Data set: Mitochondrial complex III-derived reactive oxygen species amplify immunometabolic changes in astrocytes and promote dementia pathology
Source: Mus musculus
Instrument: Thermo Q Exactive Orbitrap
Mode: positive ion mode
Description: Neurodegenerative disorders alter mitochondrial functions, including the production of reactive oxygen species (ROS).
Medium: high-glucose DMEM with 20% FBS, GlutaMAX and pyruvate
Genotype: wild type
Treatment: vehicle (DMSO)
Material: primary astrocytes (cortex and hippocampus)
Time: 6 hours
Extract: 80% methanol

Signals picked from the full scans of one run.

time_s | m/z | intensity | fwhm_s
538 | 384.113 | 1.3e6 | 16
538 | 123.044 | 9.3e5 | 14
538 | 305.098 | 8.8e5 | 21
538 | 565.187 | 7.4e5 | 11
539 | 182.081 | 3.7e7 | 17
539 | 136.075 | 3.8e6 | 5
539 | 124.024 | 1.1e6 | 164
539 | 105.104 | 8.7e5 | 10
539 | 307.062 | 5.4e5 | 64
539 | 119.049 | 5.2e5 | 16
541 | 265.111 | 6.2e6 | 27
541 | 225.072 | 2.6e6 | 119
541 | 132.102 | 9.9e5 | 5
541 | 184.045 | 9.1e5 | 71
541 | 122.071 | 8.5e5 | 29
542 | 104.107 | 1.4e8 | 7
544 | 266.114 | 6.5e5 | 27
544 | 228.097 | 5.4e5 | 11
545 | 81.045 | 1.0e6 | 72
545 | 203.052 | 7.5e5 | 13
547 | 139.050 | 1.1e6 | 12
548 | 79.021 | 6.3e5 | 104
552 | 170.092 | 4.4e6 | 15
552 | 83.060 | 2.9e6 | 11
557 | 175.107 | 2.2e6 | 14
558 | 118.086 | 1.1e7 | 44
559 | 148.097 | 6.7e5 | 19
562 | 218.113 | 7.9e6 | 10
562 | 205.068 | 4.5e6 | 26
562 | 240.095 | 1.4e6 | 9
563 | 265.076 | 1.3e6 | 23
564 | 287.058 | 5.6e5 | 20
568 | 130.086 | 2.4e6 | 15
572 | 106.086 | 6.7e5 | 19
573 | 104.070 | 3.2e6 | 24
574 | 285.043 | 6.4e5 | 12
579 | 229.118 | 2.3e6 | 17
580 | 263.061 | 4.9e6 | 17
580 | 105.042 | 1.2e6 | 15
580 | 391.101 | 1.2e6 | 8
580 | 293.071 | 8.8e5 | 10
581 | 203.052 | 4.1e6 | 10
581 | 234.077 | 3.1e6 | 11
581 | 244.079 | 1.5e6 | 8
581 | 263.072 | 6.1e5 | 12
584 | 331.591 | 8.6e5 | 8
584 | 241.559 | 8.1e5 | 7
584 | 262.072 | 5.9e5 | 9
584 | 304.087 | 5.6e5 | 14
585 | 83.060 | 4.4e6 | 27
585 | 230.575 | 3.3e6 | 9
585 | 221.018 | 1.5e6 | 20
585 | 281.079 | 6.8e5 | 9
585 | 181.570 | 5.5e5 | 12
585 | 144.982 | 5.3e5 | 5
585 | 468.141 | 5.0e5 | 7
586 | 280.091 | 1.5e8 | 20
586 | 269.094 | 1.6e7 | 19
586 | 270.092 | 2.2e6 | 19
586 | 491.179 | 5.3e5 | 8
587 | 296.065 | 9.4e6 | 20
587 | 409.130 | 1.5e6 | 18
590 | 397.645 | 3.3e7 | 13
590 | 104.107 | 4.0e6 | 8
590 | 358.457 | 7.4e5 | 13
591 | 258.110 | 3.6e8 | 14
591 | 526.197 | 7.3e7 | 11
591 | 537.194 | 2.9e7 | 13
591 | 340.100 | 1.7e6 | 16
591 | 553.168 | 1.4e6 | 11
591 | 783.299 | 1.3e6 | 8
591 | 316.162 | 9.2e5 | 11
591 | 184.073 | 7.0e5 | 13
592 | 654.748 | 1.2e7 | 8
592 | 515.212 | 8.8e6 | 9
592 | 794.296 | 2.7e6 | 9
592 | 665.746 | 8.6e5 | 9
592 | 537.681 | 8.4e5 | 12
593 | 132.066 | 9.9e6 | 22
593 | 83.060 | 4.2e6 | 20
593 | 258.121 | 2.0e6 | 15
593 | 259.107 | 1.3e6 | 15
593 | 120.065 | 1.2e6 | 4
593 | 124.999 | 6.0e5 | 13
594 | 463.180 | 7.2e6 | 9
596 | 389.179 | 5.9e6 | 11
596 | 411.161 | 2.7e6 | 9
596 | 133.074 | 1.9e6 | 8
596 | 668.264 | 1.2e6 | 11
597 | 90.055 | 7.3e6 | 5
597 | 334.629 | 2.8e6 | 9
597 | 656.239 | 1.3e6 | 6
597 | 400.163 | 1.0e6 | 9
597 | 247.128 | 8.1e5 | 15
597 | 474.166 | 7.1e5 | 13
597 | 596.715 | 5.7e5 | 6
598 | 408.629 | 2.8e6 | 18
598 | 263.146 | 2.2e6 | 11
598 | 468.162 | 1.4e6 | 7
599 | 132.077 | 2.5e8 | 15
599 | 133.074 | 2.7e6 | 12
599 | 345.613 | 7.4e5 | 7
599 | 114.066 | 6.3e5 | 19
599 | 486.166 | 6.2e5 | 7
599 | 340.607 | 5.9e5 | 7
599 | 300.592 | 5.4e5 | 8
599 | 692.251 | 5.2e5 | 7
600 | 154.058 | 5.7e6 | 9
600 | 200.072 | 2.5e6 | 9
600 | 399.137 | 2.4e6 | 8
600 | 339.607 | 2.3e6 | 7
600 | 136.048 | 1.6e6 | 11
600 | 168.076 | 1.2e6 | 14
600 | 357.612 | 7.2e5 | 7
600 | 469.661 | 5.3e5 | 9
600 | 598.214 | 5.3e5 | 6
601 | 132.081 | 1.5e6 | 14
603 | 270.586 | 2.1e6 | 8
603 | 435.148 | 1.6e6 | 11
603 | 120.061 | 6.2e5 | 7
603 | 271.584 | 5.8e5 | 8
603 | 235.079 | 5.3e5 | 12
604 | 129.066 | 6.6e6 | 11
604 | 74.060 | 3.3e6 | 6
604 | 91.058 | 1.4e6 | 6
604 | 217.129 | 7.7e5 | 13
604 | 341.107 | 5.9e5 | 9
605 | 102.055 | 9.6e6 | 7
605 | 156.069 | 2.2e6 | 6
605 | 202.056 | 6.1e5 | 16
605 | 400.637 | 5.9e5 | 9
605 | 199.056 | 5.2e5 | 19
606 | 120.065 | 1.3e8 | 14
606 | 121.069 | 5.6e6 | 12
606 | 161.092 | 9.4e5 | 13
606 | 380.152 | 6.6e5 | 9
606 | 214.067 | 6.4e5 | 12
606 | 82.052 | 5.6e5 | 8
606 | 261.093 | 5.2e5 | 13
607 | 74.060 | 3.8e6 | 5
607 | 244.079 | 1.2e6 | 19
607 | 521.193 | 1.2e6 | 9
607 | 441.156 | 8.3e5 | 13
607 | 322.098 | 6.9e5 | 19
608 | 156.077 | 3.9e8 | 15
608 | 90.055 | 5.5e7 | 15
608 | 380.165 | 2.0e7 | 12
608 | 402.147 | 1.3e7 | 11
608 | 110.071 | 1.1e7 | 13
608 | 157.074 | 4.1e6 | 15
608 | 131.081 | 1.9e6 | 15
608 | 418.121 | 7.0e5 | 11
608 | 260.123 | 5.6e5 | 11
608 | 170.092 | 5.6e5 | 26
608 | 164.091 | 5.2e5 | 13
608 | 781.294 | 5.2e5 | 9
610 | 83.060 | 3.3e6 | 9
610 | 120.062 | 6.2e5 | 7
610 | 82.052 | 5.7e5 | 11
612 | 203.052 | 5.1e6 | 18
612 | 114.091 | 1.2e6 | 114
612 | 247.057 | 5.5e5 | 11
613 | 391.101 | 3.3e6 | 16
613 | 105.042 | 1.0e6 | 21
613 | 511.155 | 9.0e5 | 7
613 | 130.086 | 8.7e5 | 14
613 | 390.105 | 8.7e5 | 18
613 | 196.064 | 8.6e5 | 11
614 | 335.094 | 1.8e6 | 16
614 | 251.054 | 1.3e6 | 9
614 | 189.123 | 9.0e5 | 12
615 | 178.058 | 9.9e6 | 16
615 | 234.077 | 2.8e6 | 20
615 | 146.092 | 7.0e5 | 14
615 | 312.059 | 6.9e5 | 9
617 | 121.069 | 1.6e6 | 11
617 | 241.016 | 6.3e5 | 8
620 | 169.058 | 5.9e6 | 7
620 | 229.118 | 4.8e6 | 18
620 | 163.133 | 3.7e6 | 296
620 | 304.100 | 6.0e5 | 7
621 | 114.091 | 1.2e6 | 65
621 | 185.032 | 6.4e5 | 6
621 | 349.117 | 5.5e5 | 6
623 | 110.027 | 1.9e7 | 13
623 | 101.071 | 3.4e6 | 5
623 | 148.004 | 1.4e6 | 19
623 | 103.086 | 8.3e5 | 7
623 | 92.016 | 7.6e5 | 13
623 | 131.118 | 6.9e5 | 5
624 | 282.118 | 5.7e6 | 13
624 | 252.107 | 2.2e6 | 12
624 | 198.097 | 1.4e6 | 6
624 | 128.018 | 1.3e6 | 6
624 | 180.086 | 8.9e5 | 6
624 | 302.070 | 7.4e5 | 5
625 | 171.076 | 2.3e7 | 6
625 | 84.044 | 8.2e6 | 6
625 | 192.123 | 8.2e5 | 11
626 | 711.068 | 9.6e6 | 22
626 | 715.062 | 8.9e6 | 22
626 | 717.059 | 5.1e6 | 22
626 | 147.084 | 5.0e6 | 15
626 | 709.071 | 4.8e6 | 22
626 | 338.049 | 3.7e6 | 22
626 | 446.053 | 2.2e6 | 21
626 | 336.052 | 2.0e6 | 23
626 | 444.056 | 2.0e6 | 22
626 | 448.050 | 1.4e6 | 23
626 | 196.006 | 1.2e6 | 30
626 | 342.044 | 1.2e6 | 23
626 | 707.075 | 1.2e6 | 21
626 | 179.040 | 1.1e6 | 23
626 | 393.050 | 1.0e6 | 22
626 | 552.059 | 1.0e6 | 23
626 | 554.056 | 9.8e5 | 16
626 | 501.052 | 8.8e5 | 22
626 | 287.043 | 5.2e5 | 26
626 | 660.063 | 5.1e5 | 21
627 | 450.047 | 5.8e5 | 23
627 | 283.049 | 5.6e5 | 22
627 | 283.121 | 5.3e5 | 12
628 | 126.022 | 4.6e7 | 13
628 | 167.048 | 3.4e6 | 16
628 | 178.071 | 2.1e6 | 27
628 | 251.036 | 2.0e6 | 10
628 | 143.049 | 1.2e6 | 12
628 | 497.059 | 9.3e5 | 22
628 | 387.035 | 9.1e5 | 8
628 | 314.032 | 8.4e5 | 13
628 | 553.058 | 8.4e5 | 19
628 | 395.047 | 6.2e5 | 21
630 | 713.065 | 1.1e7 | 22
630 | 290.134 | 5.8e6 | 16
630 | 340.047 | 3.0e6 | 23
630 | 147.065 | 1.7e6 | 10
630 | 499.056 | 1.2e6 | 22
630 | 147.089 | 1.2e6 | 10
630 | 147.061 | 9.7e5 | 12
630 | 85.047 | 7.9e5 | 7
630 | 130.058 | 7.4e5 | 13
630 | 130.040 | 5.5e5 | 5
631 | 719.056 | 2.2e6 | 22
631 | 131.047 | 1.7e6 | 12
631 | 391.052 | 1.2e6 | 21
631 | 177.043 | 1.1e6 | 22
631 | 285.046 | 8.1e5 | 22
631 | 442.059 | 7.1e5 | 22
632 | 147.076 | 1.4e9 | 13
632 | 130.050 | 4.8e8 | 13
632 | 171.076 | 4.1e7 | 12
632 | 84.044 | 1.8e7 | 12
632 | 101.071 | 1.2e7 | 13
632 | 148.073 | 1.1e7 | 13
632 | 225.053 | 1.2e6 | 10
632 | 293.145 | 7.0e5 | 8
633 | 137.071 | 1.7e7 | 15
633 | 194.009 | 1.4e6 | 32
633 | 230.044 | 8.3e5 | 20
634 | 169.058 | 5.2e6 | 9
634 | 716.060 | 8.9e5 | 21
634 | 185.032 | 8.4e5 | 9
634 | 551.061 | 7.0e5 | 15
635 | 104.070 | 2.3e6 | 8
635 | 147.085 | 2.1e6 | 14
635 | 310.112 | 1.7e6 | 16
635 | 714.063 | 1.3e6 | 21
635 | 274.091 | 6.6e5 | 15
635 | 152.983 | 5.3e5 | 28
635 | 555.055 | 5.0e5 | 21
637 | 147.030 | 6.5e5 | 8
637 | 292.102 | 5.5e5 | 11
638 | 90.055 | 5.3e6 | 9
638 | 170.057 | 9.3e5 | 19
639 | 104.070 | 2.4e6 | 14
639 | 133.060 | 9.1e5 | 5
641 | 120.065 | 5.9e6 | 5
641 | 76.039 | 1.4e6 | 5
646 | 76.039 | 9.8e6 | 5
646 | 332.561 | 2.7e6 | 13
647 | 258.110 | 2.6e7 | 4
647 | 132.077 | 2.5e7 | 5
647 | 118.086 | 2.0e7 | 28
647 | 104.107 | 1.3e7 | 4
647 | 120.065 | 1.2e7 | 17
647 | 133.061 | 4.8e6 | 12
647 | 132.102 | 4.2e6 | 5
647 | 162.076 | 3.6e6 | 5
647 | 116.070 | 3.5e6 | 5
647 | 342.139 | 3.1e6 | 5
647 | 114.066 | 2.6e6 | 5
647 | 180.086 | 2.5e6 | 5
647 | 166.086 | 2.2e6 | 5
647 | 204.123 | 2.1e6 | 5
647 | 182.081 | 2.0e6 | 5
647 | 170.092 | 1.4e6 | 5
647 | 252.107 | 1.2e6 | 9
647 | 150.058 | 1.1e6 | 5
647 | 144.065 | 6.6e5 | 5
647 | 266.123 | 6.6e5 | 11
647 | 112.087 | 6.0e5 | 5
647 | 229.118 | 5.9e5 | 6
647 | 137.046 | 5.4e5 | 5
647 | 234.097 | 5.2e5 | 6
647 | 137.082 | 5.2e5 | 5
648 | 123.055 | 2.9e6 | 21
648 | 117.066 | 2.2e6 | 5
648 | 182.033 | 5.9e5 | 45
650 | 664.115 | 4.6e6 | 14
650 | 163.071 | 2.2e6 | 12
650 | 199.056 | 6.5e5 | 9
651 | 106.050 | 4.6e7 | 5
651 | 76.039 | 2.6e7 | 6
651 | 227.113 | 1.0e7 | 12
651 | 318.129 | 2.1e6 | 22
651 | 451.074 | 5.6e5 | 11
652 | 118.061 | 7.1e6 | 11
652 | 188.066 | 5.2e5 | 12
653 | 309.129 | 4.5e7 | 11
653 | 216.063 | 1.9e7 | 12
653 | 198.052 | 9.0e5 | 12
654 | 238.045 | 4.5e6 | 12
654 | 131.053 | 3.0e6 | 6
654 | 284.079 | 2.7e6 | 12
654 | 104.070 | 2.1e6 | 6
654 | 291.118 | 9.9e5 | 11
654 | 150.076 | 8.6e5 | 12
654 | 431.118 | 7.7e5 | 9
655 | 156.077 | 6.1e7 | 17
655 | 212.095 | 9.7e6 | 19
655 | 110.071 | 1.7e6 | 17
655 | 152.047 | 1.0e6 | 301
655 | 144.982 | 7.1e5 | 14
655 | 272.079 | 6.7e5 | 13
655 | 157.074 | 6.6e5 | 14
657 | 106.050 | 9.4e7 | 9
657 | 331.111 | 4.2e6 | 11
657 | 88.039 | 3.2e6 | 9
657 | 107.053 | 3.2e6 | 9
657 | 365.105 | 2.0e6 | 11
657 | 343.075 | 8.3e5 | 11
657 | 260.027 | 6.0e5 | 12
657 | 150.014 | 5.9e5 | 9
657 | 136.062 | 5.9e5 | 20
657 | 448.117 | 5.6e5 | 6
657 | 171.113 | 5.5e5 | 102
658 | 169.058 | 2.1e6 | 13
658 | 98.071 | 1.0e6 | 39
658 | 233.061 | 8.1e5 | 9
658 | 274.088 | 6.5e5 | 11
658 | 164.092 | 5.8e5 | 9
658 | 347.084 | 5.7e5 | 12
658 | 250.093 | 5.1e5 | 13
659 | 399.144 | 2.3e7 | 12
659 | 159.076 | 6.0e6 | 11
659 | 338.104 | 9.8e5 | 8
660 | 176.103 | 1.9e7 | 11
660 | 83.060 | 3.8e6 | 36
660 | 198.085 | 3.2e6 | 7
660 | 260.074 | 1.4e6 | 8
660 | 238.092 | 1.4e6 | 14
660 | 164.074 | 1.0e6 | 14
660 | 298.096 | 7.7e5 | 12
660 | 214.059 | 7.0e5 | 8
660 | 194.084 | 6.3e5 | 19
660 | 340.027 | 5.0e5 | 6
661 | 262.050 | 1.6e7 | 15
663 | 399.131 | 5.2e5 | 8
664 | 311.085 | 5.4e5 | 8
664 | 222.029 | 5.1e5 | 10
665 | 206.055 | 2.7e6 | 15
665 | 79.021 | 6.2e5 | 52
666 | 389.121 | 9.7e5 | 8
666 | 286.590 | 8.8e5 | 7
666 | 251.069 | 7.2e5 | 15
667 | 378.124 | 1.1e6 | 8
667 | 582.210 | 9.3e5 | 8
667 | 395.160 | 7.3e5 | 13
669 | 427.105 | 2.7e6 | 11
669 | 268.102 | 1.1e6 | 15
669 | 550.205 | 6.5e5 | 6
669 | 242.126 | 5.4e5 | 10
670 | 184.073 | 3.4e8 | 15
670 | 367.139 | 6.3e7 | 10
670 | 125.000 | 8.3e5 | 14
671 | 185.070 | 1.2e6 | 15
672 | 184.080 | 2.1e6 | 11
672 | 184.082 | 2.1e6 | 14
672 | 339.107 | 8.4e5 | 11
672 | 184.059 | 5.9e5 | 13
673 | 219.097 | 1.7e6 | 14
673 | 513.140 | 1.4e6 | 15
673 | 428.178 | 8.1e5 | 11
674 | 491.156 | 3.9e6 | 12
674 | 156.042 | 7.4e5 | 14
677 | 245.113 | 1.8e6 | 12
677 | 250.047 | 8.9e5 | 14
677 | 561.197 | 7.2e5 | 14
678 | 308.091 | 8.7e7 | 14
678 | 206.077 | 2.1e6 | 92
